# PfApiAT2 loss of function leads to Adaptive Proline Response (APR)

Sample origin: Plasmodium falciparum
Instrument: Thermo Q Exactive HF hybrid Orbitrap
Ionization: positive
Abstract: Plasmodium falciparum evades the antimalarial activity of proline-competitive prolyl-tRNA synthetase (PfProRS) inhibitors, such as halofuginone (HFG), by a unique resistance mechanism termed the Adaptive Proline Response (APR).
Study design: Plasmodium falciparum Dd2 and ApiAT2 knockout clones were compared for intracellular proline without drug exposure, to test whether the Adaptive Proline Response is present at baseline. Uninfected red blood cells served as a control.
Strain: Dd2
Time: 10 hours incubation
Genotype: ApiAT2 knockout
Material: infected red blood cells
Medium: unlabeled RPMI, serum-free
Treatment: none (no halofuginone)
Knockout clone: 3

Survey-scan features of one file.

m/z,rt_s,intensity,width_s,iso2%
216.096,583,2.4e5,22,-
89.107,583,1.2e6,1,-
186.214,584,5.6e5,6,-
144.102,584,1.2e6,2,-
187.218,585,2.5e5,2,-
118.065,586,7.5e5,4,-
186.230,587,5.9e5,20,-
124.087,587,9.3e5,3,-
84.960,587,7.4e5,4,-
142.948,587,3.7e5,50,-
187.218,588,2.4e5,4,-
118.065,588,7.2e5,9,-
186.213,588,5.8e5,9,-
147.076,589,4.1e5,25,-
125.986,590,1.5e6,1,-
72.081,591,1.5e6,2,-
123.056,592,1.6e6,2,-
167.013,592,1.2e6,6,-
124.087,592,1.0e6,21,-
186.213,592,7.4e5,13,-
84.960,592,7.3e5,21,-
146.980,592,6.6e5,23,-
186.230,592,6.5e5,20,-
186.215,592,6.0e5,5,-
158.154,592,4.3e5,101,-
164.930,592,2.4e5,74,-
144.982,592,1.3e6,25,-
131.162,592,7.2e5,18,-
215.089,593,2.7e5,39,-
161.128,593,2.1e5,5,-
72.081,594,1.2e6,2,-
187.218,594,2.9e5,5,-
174.160,595,1.1e6,7,-
266.109,595,2.5e5,5,-
219.134,596,3.1e5,5,-
167.013,597,1.1e6,7,-
204.153,597,2.9e5,5,-
186.213,598,5.7e5,6,-
239.139,598,2.9e5,5,-
72.081,600,9.3e5,1,-
125.987,601,1.4e6,2,-
187.218,601,3.0e5,13,-
363.261,601,2.1e5,4,-
118.065,602,7.3e5,3,-
72.081,602,8.1e5,2,-
362.758,602,4.9e5,4,-
275.207,602,3.4e5,4,-
185.115,602,2.6e5,68,-
197.173,602,2.1e5,132,-
167.013,603,1.0e6,39,-
123.056,603,9.7e5,5,-
171.149,603,7.5e5,15,-
125.986,604,1.5e6,2,-
72.081,604,8.1e5,1,-
131.163,604,5.8e5,2,-
216.096,604,2.1e5,9,-
72.081,605,8.0e5,9,-
123.056,605,7.1e5,17,-
186.214,605,5.2e5,5,-
223.634,605,3.2e5,4,-
242.158,606,4.1e5,18,-
125.986,607,1.5e6,7,-
186.213,607,5.4e5,4,-
272.171,609,2.5e5,4,-
118.065,610,7.0e5,3,-
186.230,610,6.7e5,43,-
187.218,611,2.7e5,4,-
89.060,611,2.3e5,61,-
125.986,612,1.5e6,2,-
124.087,612,8.1e5,2,-
186.213,612,5.8e5,6,-
142.948,612,3.9e5,47,-
158.154,612,3.8e5,2,-
352.073,612,2.4e5,7,-
334.044,612,2.3e5,11,-
351.070,612,2.1e5,8,-
129.139,612,4.1e5,48,-
311.046,612,2.4e5,7,-
144.982,612,1.4e6,3,-
125.986,613,1.3e6,2,-
335.046,613,2.8e5,23,-
156.077,613,2.6e5,12,-
324.212,614,3.1e5,11,-
215.618,614,4.2e5,5,-
72.081,615,5.9e5,8,-
173.078,615,2.1e5,65,-
144.982,615,1.3e6,4,-
124.087,615,8.1e5,3,-
362.758,615,2.5e5,5,-
187.218,615,2.7e5,7,-
118.065,616,6.9e5,6,-
186.213,616,6.2e5,11,-
125.986,617,1.5e6,2,-
244.165,618,1.6e6,4,-
122.587,618,2.5e5,5,-
215.089,619,2.6e5,7,-
124.087,620,7.1e5,1,-
118.065,620,7.5e5,4,-
186.213,620,6.1e5,8,-
125.986,620,1.6e6,4,-
